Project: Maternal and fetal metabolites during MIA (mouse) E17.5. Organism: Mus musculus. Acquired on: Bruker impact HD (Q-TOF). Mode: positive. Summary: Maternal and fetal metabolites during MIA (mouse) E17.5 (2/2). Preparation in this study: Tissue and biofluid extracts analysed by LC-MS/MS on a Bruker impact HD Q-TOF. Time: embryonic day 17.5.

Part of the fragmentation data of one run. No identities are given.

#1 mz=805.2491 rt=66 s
137.046 <100>
269.087 <54>
270.091 <6>
537.167 <21>
538.160 <5>

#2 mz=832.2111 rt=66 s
137.046 <100>
138.049 <21>
152.057 <21>
192.980 <10>
208.975 <8>
232.022 <9>
232.046 <6>
233.987 <7>
269.088 <92>
281.060 <10>
291.068 <9>
292.073 <8>
292.991 <13>
298.056 <13>
311.027 <9>
323.007 <14>
326.041 <7>
327.002 <61>
328.009 <9>
329.004 <10>
344.049 <10>
345.018 <27>
356.083 <7>
364.067 <8>
455.060 <10>
459.048 <32>
477.062 <9>
538.174 <9>
556.146 <7>
563.658 <29>
564.135 <54>
564.635 <53>
565.122 <10>
591.090 <27>
698.179 <7>
808.019 <9>

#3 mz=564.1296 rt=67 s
137.046 <100>
152.058 <10>
208.977 <6>
226.995 <5>
232.040 <5>
269.088 <18>
298.042 <5>
325.006 <10>
326.043 <4>
327.002 <53>
328.003 <4>
329.041 <9>
345.015 <21>
346.017 <8>
364.066 <12>
430.088 <14>
459.043 <21>

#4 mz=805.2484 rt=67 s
137.046 <100>
138.051 <8>
269.088 <46>
270.098 <5>
537.169 <33>
538.175 <5>

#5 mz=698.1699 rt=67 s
137.046 <100>
137.073 <7>
138.048 <7>
192.980 <5>
208.976 <8>
232.044 <7>
265.003 <8>
269.088 <29>
290.061 <4>
298.067 <6>
311.031 <9>
327.006 <52>
328.005 <12>
329.034 <7>
341.017 <6>
342.021 <4>
344.016 <4>
344.052 <12>
345.015 <26>
346.018 <7>
347.020 <6>
364.077 <4>
409.982 <4>
422.102 <4>
430.086 <20>
459.041 <14>
476.094 <7>
564.127 <7>
591.093 <14>
592.086 <4>

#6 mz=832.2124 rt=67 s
137.046 <100>
152.056 <26>
159.029 <9>
206.979 <8>
208.974 <9>
226.998 <6>
232.042 <16>
269.088 <63>
284.100 <15>
292.182 <9>
298.038 <10>
298.067 <5>
299.066 <5>
306.075 <6>
311.028 <6>
327.001 <66>
328.001 <9>
329.045 <6>
341.017 <5>
345.006 <7>
420.844 <7>
430.107 <5>
459.048 <12>
460.055 <7>
463.048 <7>
537.168 <13>
538.198 <6>
556.141 <5>
563.151 <6>
563.646 <11>
564.131 <50>
564.627 <22>
591.088 <14>
592.030 <8>
738.145 <5>
808.014 <6>

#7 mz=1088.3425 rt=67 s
137.047 <12>
152.056 <90>
168.102 <15>
224.042 <13>
269.089 <24>
284.099 <100>
285.099 <17>
356.079 <6>
422.103 <25>
537.124 <5>
537.173 <9>
552.180 <82>
553.178 <13>
556.136 <8>
559.152 <8>
690.191 <11>
824.224 <12>
824.739 <7>
922.011 <16>
923.024 <6>
958.263 <5>

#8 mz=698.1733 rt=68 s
136.151 <9>
137.047 <100>
138.050 <9>
210.972 <10>
223.964 <9>
223.992 <11>
224.044 <12>
232.023 <33>
236.036 <9>
269.095 <34>
277.995 <12>
284.099 <19>
287.027 <9>
299.032 <9>
311.039 <14>
327.001 <25>
329.036 <15>
335.166 <13>
342.005 <9>
344.054 <13>
345.019 <12>
356.054 <10>
364.067 <12>
390.983 <9>
429.805 <10>
430.114 <20>
434.005 <9>
439.101 <11>
443.076 <9>
459.043 <20>
471.207 <15>
563.647 <48>
564.133 <23>
591.087 <30>
592.089 <12>
606.100 <10>

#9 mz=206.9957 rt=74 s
98.976 <8>
102.947 <13>
116.968 <5>
116.985 <14>
128.983 <6>
132.955 <8>
134.976 <8>
146.972 <6>
149.016 <6>
150.969 <7>
158.974 <7>
162.000 <6>
162.021 <11>
162.966 <5>
162.993 <8>
164.983 <21>
166.088 <6>
166.976 <4>
178.951 <7>
189.005 <6>
189.165 <6>
193.993 <7>
206.997 <100>

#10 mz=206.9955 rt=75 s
88.971 <13>
98.976 <8>
100.997 <18>
102.022 <8>
117.963 <11>
132.944 <10>
132.960 <18>
133.957 <11>
146.973 <9>
150.968 <10>
153.067 <5>
158.887 <8>
162.945 <10>
162.971 <14>
164.987 <12>
165.013 <21>
165.932 <15>
176.974 <13>
178.965 <28>
178.989 <22>
184.984 <8>
187.994 <14>
191.104 <13>
197.006 <11>
201.931 <10>
206.995 <100>

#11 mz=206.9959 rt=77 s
84.044 <40>
98.975 <53>
108.962 <21>
116.961 <36>
117.945 <32>
123.056 <32>
134.981 <24>
142.945 <31>
150.965 <25>
158.978 <19>
161.011 <33>
161.964 <22>
162.964 <26>
164.983 <100>
167.024 <20>
171.084 <21>
176.984 <78>
177.953 <33>
177.995 <31>
189.012 <33>
194.972 <33>

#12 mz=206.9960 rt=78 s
100.991 <8>
121.070 <6>
123.968 <8>
128.989 <6>
129.972 <8>
132.012 <5>
132.960 <7>
134.996 <13>
136.952 <7>
142.951 <9>
143.013 <9>
144.959 <5>
146.025 <7>
147.972 <6>
150.965 <9>
156.935 <7>
162.970 <7>
163.002 <6>
164.983 <14>
176.947 <10>
177.989 <13>
184.958 <6>
188.984 <7>
189.003 <8>
206.993 <100>

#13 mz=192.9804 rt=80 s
84.957 <18>
93.073 <14>
98.976 <24>
112.966 <11>
116.964 <7>
120.975 <12>
128.985 <10>
131.954 <12>
132.958 <23>
135.046 <12>
142.955 <6>
146.025 <12>
148.984 <8>
149.962 <10>
150.968 <57>
151.935 <9>
156.958 <9>
164.989 <19>
167.028 <8>
171.992 <9>
174.971 <27>
174.998 <22>
178.963 <12>
187.971 <8>
192.981 <100>

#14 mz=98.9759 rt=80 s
97.957 <25>
98.510 <29>
98.978 <100>

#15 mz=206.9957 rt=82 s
116.965 <10>
128.987 <9>
129.091 <8>
132.957 <24>
145.967 <7>
146.971 <9>
149.057 <9>
149.944 <4>
152.015 <5>
158.931 <6>
168.973 <10>
176.980 <9>
178.962 <11>
182.978 <16>
183.015 <6>
187.997 <9>
206.996 <100>

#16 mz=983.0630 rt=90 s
81.036 <8>
145.048 <6>
183.090 <7>
200.957 <7>
204.083 <6>
229.918 <5>
265.944 <6>
274.093 <6>
324.987 <6>
325.119 <8>
327.837 <6>
345.161 <6>
374.422 <5>
416.848 <6>
431.946 <9>
453.922 <8>
519.144 <6>
565.974 <11>
569.305 <7>
579.535 <10>
589.252 <6>
591.591 <6>
682.394 <6>
710.283 <8>
766.376 <8>
777.041 <7>
789.985 <8>
812.604 <6>
890.531 <6>
892.397 <8>
902.060 <5>
922.013 <100>
923.003 <16>
936.362 <7>
943.965 <6>
979.447 <7>

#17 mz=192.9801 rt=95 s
100.021 <15>
115.069 <22>
116.964 <14>
126.954 <17>
128.062 <13>
129.018 <23>
132.960 <100>
135.044 <100>
136.059 <18>
144.953 <22>
145.064 <21>
150.969 <44>
151.036 <17>
164.036 <34>
164.983 <21>
192.980 <44>

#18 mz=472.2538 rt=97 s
95.060 <2>
101.071 <2>
114.055 <4>
124.085 <2>
126.056 <2>
126.093 <2>
129.105 <3>
145.064 <2>
147.078 <5>
165.103 <2>
185.105 <3>
203.120 <2>
208.148 <2>
216.097 <2>
217.084 <2>
240.136 <2>
244.090 <2>
250.170 <2>
277.884 <2>
284.030 <2>
313.152 <4>
330.282 <2>
331.174 <2>
364.017 <2>
366.705 <3>
370.090 <2>
380.188 <2>
387.144 <2>
389.695 <2>
406.732 <2>
407.218 <3>
431.179 <2>
442.733 <3>
446.137 <2>
470.716 <2>
472.252 <100>

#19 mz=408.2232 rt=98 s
105.067 <10>
110.070 <13>
130.104 <7>
136.068 <7>
153.073 <10>
157.102 <10>
158.093 <10>
160.992 <8>
179.050 <9>
227.936 <10>
229.135 <7>
233.129 <10>
236.075 <7>
239.154 <8>
240.130 <7>
262.155 <8>
263.160 <29>
277.156 <15>
278.167 <12>
311.685 <13>
312.850 <7>
325.694 <10>
326.122 <11>
327.128 <7>
339.152 <12>
348.063 <7>
355.937 <7>
356.231 <8>
359.204 <8>
365.717 <7>
378.188 <9>
384.764 <10>
389.217 <10>
402.229 <16>
402.858 <7>
408.222 <100>

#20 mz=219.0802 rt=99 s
76.033 <8>
84.044 <12>
98.975 <27>
116.011 <8>
116.052 <29>
116.070 <10>
116.983 <14>
134.956 <7>
135.002 <9>
135.829 <12>
150.982 <9>
158.998 <10>
162.026 <23>
166.117 <17>
176.930 <10>
176.993 <10>
195.017 <29>
195.113 <12>
202.055 <18>
219.078 <100>

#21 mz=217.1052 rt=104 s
84.961 <6>
86.097 <7>
102.060 <10>
105.035 <7>
129.108 <5>
129.995 <10>
130.051 <11>
132.959 <25>
139.958 <4>
150.968 <8>
155.067 <9>
155.974 <24>
167.019 <10>
173.989 <47>
174.967 <28>
175.009 <8>
175.992 <7>
186.002 <7>
188.044 <7>
190.987 <5>
192.979 <32>
193.979 <12>
194.965 <9>
197.000 <14>
217.104 <100>

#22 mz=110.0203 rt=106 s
78.002 <10>
86.006 <12>
87.005 <84>
96.011 <100>
98.017 <21>
99.010 <19>

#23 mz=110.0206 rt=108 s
87.006 <100>
95.011 <10>
95.990 <12>
96.011 <59>
98.010 <12>
99.015 <25>

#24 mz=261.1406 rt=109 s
80.952 <34>
86.058 <58>
86.097 <35>
87.100 <42>
98.973 <24>
104.051 <30>
116.987 <35>
120.085 <28>
132.102 <100>
137.085 <33>
142.048 <27>
145.016 <13>
174.989 <55>
177.010 <26>
178.021 <30>
191.106 <31>
198.110 <41>
217.059 <23>
235.104 <42>
239.049 <27>
243.133 <21>
244.119 <37>
245.057 <19>
245.117 <33>
246.015 <30>
250.030 <34>

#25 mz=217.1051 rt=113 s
111.983 <15>
132.956 <7>
140.977 <11>
150.969 <21>
151.941 <6>
152.970 <7>
155.974 <9>
159.978 <22>
173.983 <15>
174.973 <11>
180.062 <12>
192.988 <23>
210.991 <6>
211.013 <9>
211.978 <11>
217.106 <100>

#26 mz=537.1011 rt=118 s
102.057 <16>
110.072 <19>
120.080 <12>
124.964 <13>
136.063 <83>
159.096 <31>
173.134 <16>
177.032 <19>
203.085 <14>
226.164 <11>
228.121 <13>
231.042 <14>
237.072 <13>
240.135 <13>
284.106 <12>
292.092 <12>
314.147 <12>
362.168 <11>
428.033 <37>
437.162 <20>
457.881 <12>
471.764 <14>
472.574 <17>
480.067 <14>
480.870 <12>
495.887 <12>
498.564 <11>
508.007 <100>
516.196 <13>
533.604 <11>
534.025 <12>
534.066 <26>
534.256 <11>
537.102 <100>

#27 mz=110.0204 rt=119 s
77.001 <17>
77.998 <15>
79.001 <12>
86.006 <14>
87.004 <100>
96.010 <75>
96.073 <14>
97.011 <14>
99.012 <96>
99.947 <9>

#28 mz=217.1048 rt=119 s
96.017 <6>
109.058 <4>
128.898 <4>
129.983 <6>
132.946 <6>
133.023 <6>
133.926 <6>
150.969 <9>
155.975 <13>
173.985 <11>
174.989 <8>
175.017 <5>
176.955 <8>
191.970 <5>
192.980 <4>
194.989 <6>
195.022 <5>
202.055 <6>
217.106 <100>

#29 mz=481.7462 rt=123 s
86.097 <100>
120.079 <32>
129.101 <15>
134.046 <70>
183.146 <12>
201.123 <13>
213.083 <13>
227.095 <11>
247.129 <47>
258.147 <10>
274.119 <10>
287.128 <12>
287.174 <11>
313.155 <9>
328.186 <10>
358.680 <26>
362.692 <9>
365.697 <10>
386.223 <10>
405.228 <12>
412.938 <9>
415.229 <20>
415.733 <30>
418.748 <11>
424.031 <10>
433.204 <9>
437.490 <10>
448.883 <10>
470.221 <18>
478.940 <12>
479.776 <11>
480.160 <17>
481.747 <65>

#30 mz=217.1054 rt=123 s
98.979 <7>
107.084 <8>
116.977 <4>
132.962 <6>
133.927 <7>
134.958 <5>
142.952 <7>
145.065 <6>
146.996 <6>
155.972 <6>
156.033 <6>
173.986 <19>
175.068 <9>
177.010 <6>
192.976 <12>
194.104 <6>
198.098 <5>
212.007 <9>
217.107 <100>

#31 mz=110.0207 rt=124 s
78.001 <16>
79.002 <13>
86.007 <14>
87.006 <100>
96.009 <83>
97.028 <8>
98.016 <31>
99.013 <39>
99.861 <17>
101.018 <17>
110.022 <13>

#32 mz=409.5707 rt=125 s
86.097 <81>
98.059 <36>
101.105 <36>
116.067 <33>
120.084 <100>
132.092 <48>
140.996 <35>
165.087 <41>
193.100 <33>
216.133 <42>
217.099 <39>
217.135 <55>
223.153 <32>
233.171 <72>
235.161 <30>
245.135 <80>
252.123 <51>
275.863 <30>
283.153 <36>
318.063 <38>
324.837 <36>
324.947 <68>
334.161 <39>
343.092 <38>
347.118 <41>
358.217 <36>
363.441 <52>
367.937 <43>
372.096 <33>
386.691 <90>
391.817 <67>
407.147 <67>
407.211 <33>
407.287 <30>

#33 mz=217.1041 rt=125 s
95.051 <7>
98.975 <9>
125.094 <8>
147.056 <8>
150.966 <7>
154.992 <6>
155.062 <6>
155.977 <10>
173.985 <16>
182.092 <7>
191.976 <6>
191.997 <5>
192.982 <18>
194.991 <7>
196.047 <12>
199.133 <6>
211.010 <5>
217.105 <100>

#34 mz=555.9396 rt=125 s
84.044 <9>
98.023 <11>
102.053 <10>
114.056 <10>
120.090 <11>
130.054 <10>
136.074 <25>
146.064 <9>
153.062 <11>
169.137 <16>
199.115 <11>
202.131 <11>
231.053 <12>
240.109 <9>
242.132 <10>
247.099 <10>
267.115 <15>
277.077 <10>
356.181 <9>
380.132 <16>
389.212 <10>
397.008 <10>
399.140 <10>
424.234 <15>
428.051 <12>
452.899 <12>
491.552 <12>
492.061 <9>
508.756 <11>
538.268 <10>
548.499 <11>
553.213 <12>
553.246 <18>
553.312 <17>
554.327 <22>
555.940 <100>

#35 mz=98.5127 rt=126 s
78.001 <19>
86.005 <15>
87.005 <52>
96.009 <100>
97.007 <14>

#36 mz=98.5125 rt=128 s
86.007 <22>
87.006 <88>
96.011 <100>

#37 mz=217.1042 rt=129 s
101.056 <5>
102.066 <6>
107.084 <4>
109.062 <5>
131.084 <6>
132.961 <10>
139.013 <5>
143.092 <10>
149.011 <6>
155.050 <8>
155.975 <17>
172.094 <6>
173.991 <12>
193.033 <6>
194.000 <5>
199.048 <5>
209.958 <7>
210.959 <4>
213.077 <7>
217.106 <100>

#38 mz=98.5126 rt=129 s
86.007 <82>
87.003 <100>
95.061 <17>
96.011 <42>
97.009 <22>

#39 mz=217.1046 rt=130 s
98.975 <6>
120.042 <11>
132.956 <16>
133.953 <8>
137.025 <6>
144.120 <6>
147.955 <7>
150.956 <9>
155.976 <16>
161.088 <8>
168.970 <11>
173.988 <17>
175.972 <8>
181.099 <14>
188.996 <7>
191.997 <13>
192.978 <8>
193.033 <11>
194.133 <11>
217.104 <100>

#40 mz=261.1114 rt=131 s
115.077 <7>
118.948 <5>
131.054 <7>
135.000 <7>
151.095 <4>
163.008 <4>
167.024 <4>
167.112 <2>
171.104 <7>
177.006 <4>
186.992 <6>
213.158 <5>
219.102 <18>
220.992 <6>
225.146 <3>
237.116 <6>
239.115 <3>
241.131 <5>
261.109 <100>
